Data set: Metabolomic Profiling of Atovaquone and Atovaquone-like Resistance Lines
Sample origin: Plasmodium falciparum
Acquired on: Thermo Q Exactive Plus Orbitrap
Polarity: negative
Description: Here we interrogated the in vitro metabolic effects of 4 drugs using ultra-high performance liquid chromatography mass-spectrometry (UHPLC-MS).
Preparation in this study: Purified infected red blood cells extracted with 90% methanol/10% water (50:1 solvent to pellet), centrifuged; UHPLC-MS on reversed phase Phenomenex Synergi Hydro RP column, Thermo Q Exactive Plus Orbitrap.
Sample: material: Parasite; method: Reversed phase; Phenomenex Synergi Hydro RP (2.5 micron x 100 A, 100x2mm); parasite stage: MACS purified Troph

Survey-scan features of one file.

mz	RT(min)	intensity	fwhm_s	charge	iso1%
275.089	11.73	3.7e5	7	1	11
262.076	11.76	1.0e5	7	-	-
283.055	11.77	1.6e5	7	-	-
138.020	11.79	3.1e5	8	-	-
389.168	11.80	3.2e5	7	1	16
177.077	11.80	1.5e5	33	-	-
183.028	11.81	4.0e5	27	-	-
273.066	11.81	3.7e5	52	1	12
230.176	11.81	2.4e5	52	1	16
211.059	11.81	1.1e5	23	-	-
213.038	11.81	1.0e5	12	-	-
194.095	11.82	6.7e5	64	-	-
131.071	11.82	2.8e5	27	1	6
151.061	11.82	2.7e5	22	-	-
196.092	11.82	2.4e5	60	1	10
246.135	11.82	2.3e5	56	-	-
186.114	11.82	1.8e5	55	-	-
346.126	11.83	6.7e5	8	1	14
368.108	11.83	1.2e5	7	-	-
161.046	11.84	1.8e5	4	-	-
235.119	11.84	1.3e5	77	-	-
228.197	11.85	1.0e5	41	-	-
247.057	11.86	7.4e5	7	1	10
269.039	11.86	1.3e5	7	-	-
229.047	11.86	1.1e5	7	-	-
352.159	11.89	2.4e5	37	1	13
304.079	11.90	1.6e5	7	-	-
260.150	11.90	1.4e5	51	-	-
356.104	11.91	2.7e5	5	1	15
286.239	11.91	1.1e5	22	-	-
262.166	11.91	9.7e4	59	-	-
174.077	11.91	9.4e4	15	-	-
161.046	11.92	6.7e5	9	1	7
354.129	11.92	1.7e5	6	1	17
297.071	11.94	1.2e5	10	-	-
318.094	11.97	1.9e5	8	-	-
273.004	11.98	4.6e5	9	-	-
152.072	11.98	2.7e5	7	1	10
363.035	11.98	2.5e5	8	-	-
176.033	11.98	2.3e5	7	-	-
